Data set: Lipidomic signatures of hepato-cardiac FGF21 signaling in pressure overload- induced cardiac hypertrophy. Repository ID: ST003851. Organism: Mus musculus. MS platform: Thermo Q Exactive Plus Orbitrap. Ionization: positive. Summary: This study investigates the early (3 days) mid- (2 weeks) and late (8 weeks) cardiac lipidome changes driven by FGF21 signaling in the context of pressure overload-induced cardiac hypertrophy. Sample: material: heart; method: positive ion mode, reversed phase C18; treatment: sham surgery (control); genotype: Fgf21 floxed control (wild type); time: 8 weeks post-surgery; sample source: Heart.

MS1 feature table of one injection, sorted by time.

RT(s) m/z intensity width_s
1052 291.2372 7.1e5 41
1052 285.2173 6.6e5 14
1052 299.1965 6.2e5 14
1054 236.1949 7.1e5 28
1055 189.1318 7.2e5 21
1055 272.1758 6.3e5 25
1055 171.1130 5.9e5 14
1057 270.1813 6.6e5 16
1059 307.2378 6.5e5 16
1059 924.6481 6.3e5 30
1059 310.2125 6.0e5 9
1059 159.1211 5.9e5 18
1063 338.3417 6.6e5 7
1063 265.1659 6.2e5 11
1064 183.1213 9.5e5 192
1066 279.1816 8.5e5 23
1066 270.1966 6.8e5 9
1066 263.1392 6.5e5 20
1071 202.1804 6.4e5 11
1073 284.2525 9.3e5 87
1073 238.1994 7.3e5 69
1073 242.1500 7.1e5 92
1073 482.4057 6.9e5 11
1075 307.2128 8.9e5 185
1075 155.1545 8.7e5 110
1075 256.1656 8.1e5 71
1077 233.1287 7.8e5 18
1077 193.1612 6.8e5 14
1080 270.1813 6.7e5 25
1084 245.1942 1.0e6 307
1084 254.1500 7.5e5 23
1084 340.3939 7.1e5 14
1086 159.1130 7.5e5 59
1086 305.2450 7.4e5 14
1086 189.1318 6.9e5 14
1089 299.1966 7.2e5 11
1089 272.1758 6.7e5 27
1091 270.1965 7.1e5 14
1091 310.2125 6.8e5 34
1091 269.1496 6.4e5 34
1093 237.1236 9.9e5 362
1093 338.3417 7.9e5 20
1093 168.1215 7.2e5 89
1094 279.1816 7.8e5 30
1094 285.3345 7.1e5 67
1098 242.2114 1.3e6 360
1098 307.2378 7.5e5 30
1098 157.0973 7.1e5 23
1100 154.0865 1.2e6 245
1100 168.1022 1.2e6 353
1100 240.2151 1.2e6 343
1100 252.1788 8.4e5 48
1100 187.1232 8.0e5 156
1102 571.4148 1.1e6 176
1102 293.1859 1.0e6 358
1102 661.4936 1.0e6 358
1102 348.2951 9.1e5 85
1102 170.1371 8.3e5 190
1102 285.2173 7.6e5 30
1103 259.1654 8.8e5 83
1103 280.2382 8.5e5 39
1105 193.0974 8.6e5 178
1109 238.1074 1.1e6 321
1109 203.1183 1.0e6 192
1109 702.6236 7.3e5 28
1109 482.4057 7.3e5 36
1110 154.1422 9.1e5 30
1110 338.3417 9.0e5 32
1112 163.0868 9.0e5 99
1114 208.1698 9.2e5 190
1117 163.1312 1.5e6 345
1117 185.1731 9.8e5 358
1117 238.1439 9.0e5 176
1119 529.3681 7.2e5 14
1119 152.1436 7.0e5 9
1119 263.1391 7.0e5 19
1121 266.1387 1.1e6 362
1121 749.5462 8.8e5 98
1121 202.1077 7.9e5 73
1121 315.2544 7.6e5 16
1121 269.1497 6.8e5 14
1123 176.0709 1.1e6 309
1123 295.2491 6.6e5 12
1125 281.2223 1.1e6 193
1125 213.1680 9.0e5 201
1125 187.1232 7.9e5 14
1126 279.1704 1.1e6 345
1128 291.2372 7.1e5 16
1130 198.1855 1.4e6 547
1130 189.1317 7.2e5 16
1132 261.1234 1.4e6 271
1132 396.3323 8.5e5 117
1132 305.2450 7.5e5 32
1133 283.1652 1.4e6 358
1133 251.1391 1.1e6 353
1133 321.2536 1.1e6 197
1133 285.1809 1.0e6 193
1133 220.1335 9.6e5 192
1133 188.1647 8.9e5 112
1133 214.1188 8.3e5 92
